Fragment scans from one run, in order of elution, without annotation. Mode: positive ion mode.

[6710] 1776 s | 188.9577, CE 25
weak [≤ 5 %]: 142.122
medium [5–25 %]: 165.942	188.958
strong [> 25 %]: 106.905	147.931

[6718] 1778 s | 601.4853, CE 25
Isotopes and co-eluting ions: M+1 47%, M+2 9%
weak [≤ 5 %]: 197.012	198.991	202.078	230.001	232.997	247.012	283.085	297.101	299.079	351.184	435.278	449.292
medium [5–25 %]: 213.007	214.986	229.001	267.090	281.106
strong [> 25 %]: 601.486

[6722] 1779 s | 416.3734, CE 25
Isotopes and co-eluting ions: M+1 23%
strong [> 25 %]: 95.864	150.903	150.933	150.957	150.963	174.873	202.078	224.086	246.961	298.015	337.177

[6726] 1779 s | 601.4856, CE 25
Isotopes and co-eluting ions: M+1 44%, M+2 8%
medium [5–25 %]: 128.080	257.821
strong [> 25 %]: 197.012	202.078	214.007	214.986	229.001	230.002	230.999	232.996	247.012	248.011	249.010	253.017	261.710	281.105	283.084	305.227

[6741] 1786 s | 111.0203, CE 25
medium [5–25 %]: 55.071	97.009	106.015	108.147
strong [> 25 %]: 69.045

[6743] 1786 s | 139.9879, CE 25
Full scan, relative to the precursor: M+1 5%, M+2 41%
strong [> 25 %]: 55.305	61.347	68.385	70.722	72.380	76.507	82.633	91.272	101.360	104.329	107.814	116.972	124.300

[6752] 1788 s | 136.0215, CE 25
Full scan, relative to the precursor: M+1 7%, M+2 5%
weak [≤ 5 %]: 109.011
strong [> 25 %]: 136.021

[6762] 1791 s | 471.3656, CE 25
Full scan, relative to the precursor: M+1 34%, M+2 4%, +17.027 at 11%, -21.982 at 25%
medium [5–25 %]: 164.847	200.842	247.848	264.864
strong [> 25 %]: 202.078	471.366

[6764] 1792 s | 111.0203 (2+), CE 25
medium [5–25 %]: 70.048	71.634	86.821	91.915	97.009	99.512	108.518	111.020	140.120	173.542	173.549	184.835	200.934	201.415	202.078	207.791	216.010
strong [> 25 %]: 69.045

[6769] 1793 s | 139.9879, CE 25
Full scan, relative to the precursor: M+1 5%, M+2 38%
strong [> 25 %]: 53.639	55.595	56.663	63.910	135.439

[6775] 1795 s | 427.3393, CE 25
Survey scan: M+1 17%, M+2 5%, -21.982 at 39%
medium [5–25 %]: 101.924	122.981	167.055	202.078	344.216	398.657	408.091	409.230
strong [> 25 %]: 427.340

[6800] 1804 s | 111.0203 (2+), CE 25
medium [5–25 %]: 61.838	62.894	67.119	68.138	72.057	88.503	97.010	99.512	106.078	108.517	115.964	133.974	160.237	163.443	173.546	188.823	202.078
strong [> 25 %]: 69.045

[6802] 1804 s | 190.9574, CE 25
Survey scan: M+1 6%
weak [≤ 5 %]: 59.049	150.904	150.936	165.827	175.155
medium [5–25 %]: 167.941
strong [> 25 %]: 108.904	149.931

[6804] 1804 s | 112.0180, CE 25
strong [> 25 %]: 71.049	97.010	98.007	98.121

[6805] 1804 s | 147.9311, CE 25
medium [5–25 %]: 62.951	105.954
strong [> 25 %]: 64.927	123.964

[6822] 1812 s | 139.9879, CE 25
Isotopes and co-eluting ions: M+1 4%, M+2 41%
strong [> 25 %]: 58.985	85.089	116.972	120.087

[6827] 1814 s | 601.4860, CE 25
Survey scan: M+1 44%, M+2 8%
medium [5–25 %]: 197.012	198.991	202.078	214.006	230.001	236.023	238.002	267.090	281.106	283.086	297.101	299.079
strong [> 25 %]: 213.007	214.986	229.001	232.996	247.012	252.017

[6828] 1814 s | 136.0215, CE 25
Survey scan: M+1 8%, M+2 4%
weak [≤ 5 %]: 109.011
strong [> 25 %]: 136.021

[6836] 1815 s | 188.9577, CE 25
weak [≤ 5 %]: 63.012	64.884	121.078	159.891	164.973	170.134
medium [5–25 %]: 165.942	188.958
strong [> 25 %]: 106.905	147.931

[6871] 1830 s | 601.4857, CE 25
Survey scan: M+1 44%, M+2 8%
weak [≤ 5 %]: 197.012	202.078	230.002	232.996	236.022	238.001	297.101	299.079	435.278
medium [5–25 %]: 213.007	214.986	229.002	247.012	252.018	267.090	281.105	283.085
strong [> 25 %]: 601.486

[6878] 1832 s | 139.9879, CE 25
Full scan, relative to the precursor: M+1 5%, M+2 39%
strong [> 25 %]: 54.046	72.006	116.950	116.972	139.988

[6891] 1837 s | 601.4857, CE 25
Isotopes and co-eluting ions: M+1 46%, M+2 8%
weak [≤ 5 %]: 198.991	202.078	210.991	230.001	230.981	232.997	247.012	299.080	435.278
medium [5–25 %]: 197.012	213.007	214.986	267.090	281.106	283.085	297.100
strong [> 25 %]: 229.001	601.486

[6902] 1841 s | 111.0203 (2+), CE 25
medium [5–25 %]: 72.738	73.492	88.821	100.011	108.517	111.020	115.964	120.464	128.462	150.172	173.544
strong [> 25 %]: 69.045	97.009	202.078

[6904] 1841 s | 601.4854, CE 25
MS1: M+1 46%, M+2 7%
medium [5–25 %]: 150.922	150.954	150.962	164.941	215.985	216.983	234.993	247.012	281.106	299.099
strong [> 25 %]: 150.930	150.938	202.078	213.007	214.986	229.001	230.002	230.999

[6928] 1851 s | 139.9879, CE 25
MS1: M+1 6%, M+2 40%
strong [> 25 %]: 67.254	87.550	105.959	118.967	139.990

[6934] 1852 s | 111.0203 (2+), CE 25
medium [5–25 %]: 54.388	81.653	97.731	99.512	108.518	111.020	119.405	126.639	148.519	153.803	173.549	174.120
strong [> 25 %]: 69.045	97.009	115.964	202.078

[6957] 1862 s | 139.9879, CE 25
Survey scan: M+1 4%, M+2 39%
strong [> 25 %]: 53.139	91.980	106.910	137.618

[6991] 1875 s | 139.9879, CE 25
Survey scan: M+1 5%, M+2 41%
strong [> 25 %]: 51.724	57.358	88.256	106.645	116.972	117.512	128.280	132.797	139.987

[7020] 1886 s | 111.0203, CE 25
medium [5–25 %]: 51.032	88.004	100.011	111.020
strong [> 25 %]: 69.045	97.009

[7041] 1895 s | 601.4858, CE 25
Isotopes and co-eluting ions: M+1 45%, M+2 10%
weak [≤ 5 %]: 198.991	202.078	210.991	230.002	230.981	247.012	283.085	297.100	299.080	435.277	449.293
medium [5–25 %]: 197.012	213.007	214.986	267.090	281.105
strong [> 25 %]: 229.001	601.485

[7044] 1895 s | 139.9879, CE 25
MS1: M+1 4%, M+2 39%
strong [> 25 %]: 71.076	75.913	116.972	124.121

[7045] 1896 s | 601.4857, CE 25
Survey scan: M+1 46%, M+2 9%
medium [5–25 %]: 134.921	150.936	197.012	198.992	213.007	214.006	214.986	268.090	283.102	285.082	298.103	357.409
strong [> 25 %]: 202.078	229.002	230.001	230.999	281.105	282.106

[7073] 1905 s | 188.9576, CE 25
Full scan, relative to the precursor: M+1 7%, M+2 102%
weak [≤ 5 %]: 134.912	171.104
medium [5–25 %]: 165.942	188.958
strong [> 25 %]: 106.905	147.931

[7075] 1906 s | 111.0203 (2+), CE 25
medium [5–25 %]: 58.953	61.345	74.344	100.011	104.985	108.518	115.964	168.096	173.543	204.836
strong [> 25 %]: 69.045	97.009	202.078

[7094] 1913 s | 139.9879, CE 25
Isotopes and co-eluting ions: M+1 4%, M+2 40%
strong [> 25 %]: 76.016	82.109	100.869	116.972

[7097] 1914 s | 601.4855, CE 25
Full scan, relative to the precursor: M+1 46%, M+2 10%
weak [≤ 5 %]: 198.991	230.002	232.996	236.022	238.002	248.991	267.090	283.085	297.100	299.080
medium [5–25 %]: 197.012	213.007	214.986	247.012	252.018	281.106
strong [> 25 %]: 229.001	601.485

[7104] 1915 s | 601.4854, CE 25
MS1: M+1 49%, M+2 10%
medium [5–25 %]: 92.886	179.092	216.983	249.008	297.100
strong [> 25 %]: 197.012	199.009	202.078	213.007	214.007	214.986	215.986	229.002	230.001	230.999	232.997	247.013	253.018

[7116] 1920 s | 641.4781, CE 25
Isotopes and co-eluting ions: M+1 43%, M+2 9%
medium [5–25 %]: 171.014	197.012	202.078	213.006	214.986	232.997	236.022	238.001	247.012	252.018	267.090	281.106	283.085	297.100	299.079
strong [> 25 %]: 229.001	601.487	641.480

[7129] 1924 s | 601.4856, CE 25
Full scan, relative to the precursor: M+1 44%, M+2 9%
weak [≤ 5 %]: 197.012	198.991	230.002	232.996	236.023	238.002	267.090	283.085	297.100	299.080	435.278
medium [5–25 %]: 213.007	214.986	229.001	247.012	252.017	281.106
strong [> 25 %]: 601.486

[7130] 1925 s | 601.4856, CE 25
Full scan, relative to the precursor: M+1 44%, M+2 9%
medium [5–25 %]: 138.861	267.090	283.086	284.085	298.103	505.997	512.050
strong [> 25 %]: 197.012	202.078	213.006	214.986	229.001	230.002	230.998	281.105	282.106	283.102	297.101

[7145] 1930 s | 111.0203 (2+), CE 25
medium [5–25 %]: 62.798	70.048	75.304	77.200	83.057	88.503	97.010	99.512	111.020	115.964	151.331	153.485	155.155	173.548
strong [> 25 %]: 69.045	202.078

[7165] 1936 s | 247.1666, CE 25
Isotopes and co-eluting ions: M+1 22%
medium [5–25 %]: 66.011	77.055	82.956	190.110	202.078
strong [> 25 %]: 124.087

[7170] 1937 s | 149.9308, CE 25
strong [> 25 %]: 51.807	53.800	81.705	91.972	98.484

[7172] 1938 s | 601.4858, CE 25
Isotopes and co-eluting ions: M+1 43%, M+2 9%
medium [5–25 %]: 197.012	198.991	202.078	232.996	236.023	238.002	282.106	297.101	299.080	306.101
strong [> 25 %]: 213.007	214.986	229.002	247.012	252.018	267.090	281.106	283.085

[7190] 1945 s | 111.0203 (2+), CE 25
medium [5–25 %]: 54.867	70.048	92.444	95.414	99.512	106.015	111.020	115.964	133.974	145.072	168.877	173.545	214.218	216.616
strong [> 25 %]: 69.045	97.010	108.518	202.078

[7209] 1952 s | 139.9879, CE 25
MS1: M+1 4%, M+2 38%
strong [> 25 %]: 59.226	78.119	120.823	123.793	129.819	130.826

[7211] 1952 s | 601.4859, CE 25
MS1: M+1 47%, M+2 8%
medium [5–25 %]: 197.012	202.078	214.986	230.001	230.982	232.996	282.107	299.080	306.100	449.295
strong [> 25 %]: 213.007	229.001	247.012	252.018	267.090	281.106	283.085	297.101

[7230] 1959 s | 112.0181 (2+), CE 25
medium [5–25 %]: 68.134	86.220	114.140	130.076	140.479	147.144	150.560	203.083
strong [> 25 %]: 88.504	97.010	98.007	99.512	106.014	109.516	112.018	115.964	173.545	202.078

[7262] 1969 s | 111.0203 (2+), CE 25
medium [5–25 %]: 54.853	56.734	73.896	87.578	89.321	111.020	116.972	132.071	145.973	190.272	196.919	210.575
strong [> 25 %]: 69.045	97.010	100.011	108.518	173.545	202.078

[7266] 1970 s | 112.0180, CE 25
strong [> 25 %]: 51.507	58.152	58.835	88.004	89.002	90.252	99.274	107.847

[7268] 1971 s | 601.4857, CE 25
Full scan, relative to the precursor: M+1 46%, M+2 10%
medium [5–25 %]: 191.923	197.012	214.986	230.002	232.997	236.022	266.834	267.090	283.086	297.101	299.080	540.087
strong [> 25 %]: 202.078	213.007	229.001	247.012	252.017	281.106

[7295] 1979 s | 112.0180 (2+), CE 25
strong [> 25 %]: 56.500	59.123	69.644	86.977	91.426	94.572	97.010	97.192	130.081	157.367	165.875	173.545	180.137	200.062	201.511	202.078	204.766	222.573

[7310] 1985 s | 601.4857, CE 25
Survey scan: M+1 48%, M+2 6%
weak [≤ 5 %]: 198.991	215.986	232.997	247.013	435.277
medium [5–25 %]: 197.012	202.078	213.007	214.986	230.002	267.090	281.106	282.107	283.085	297.101	299.079
strong [> 25 %]: 229.001	601.485

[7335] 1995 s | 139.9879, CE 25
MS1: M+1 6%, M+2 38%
strong [> 25 %]: 57.318	59.182	69.228	84.594	93.859	112.376	116.972	118.620	139.988

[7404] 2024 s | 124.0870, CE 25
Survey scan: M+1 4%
medium [5–25 %]: 54.216	54.269	56.890	57.631	75.533	76.826	97.591	102.498	108.572	117.191
strong [> 25 %]: 124.087

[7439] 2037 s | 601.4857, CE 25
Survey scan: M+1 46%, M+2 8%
weak [≤ 5 %]: 82.009	131.941	158.913	160.907	180.909	181.838	242.804	480.694
medium [5–25 %]: 197.011	202.078	213.007	214.986	247.012	267.090	281.106	297.101
strong [> 25 %]: 229.001	601.487

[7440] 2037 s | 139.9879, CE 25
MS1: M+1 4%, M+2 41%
strong [> 25 %]: 74.027	74.318	82.180	84.415	90.141	91.189	104.592	116.972	122.403

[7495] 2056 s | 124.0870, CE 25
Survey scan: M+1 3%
medium [5–25 %]: 53.073	56.381	57.856	65.660	72.413	91.500	106.156	112.553	113.325
strong [> 25 %]: 124.087

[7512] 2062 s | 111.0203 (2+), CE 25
medium [5–25 %]: 57.990	58.165	62.773	69.045	99.512	106.015	111.020	127.774	173.546	186.811	202.542	214.556
strong [> 25 %]: 97.009	108.518	115.964	116.972	133.975	202.078

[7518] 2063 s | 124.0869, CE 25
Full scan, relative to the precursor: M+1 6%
weak [≤ 5 %]: 51.309	80.183	84.984
medium [5–25 %]: 60.755	91.811
strong [> 25 %]: 124.087

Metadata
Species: Homo sapiens
MS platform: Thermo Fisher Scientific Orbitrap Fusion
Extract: methanol
Material: infant stool
Clinical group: maternal vitamin D deficient (25-D <20 ng/mL)
Run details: vitamin d status: Low; sample source: Infant Stool MS Ionization; chromatography: Reversed phase; Phenomenex Luna C18 (100 mm x 1 mm, 3-micron, 100 angstrom Pore)
Project: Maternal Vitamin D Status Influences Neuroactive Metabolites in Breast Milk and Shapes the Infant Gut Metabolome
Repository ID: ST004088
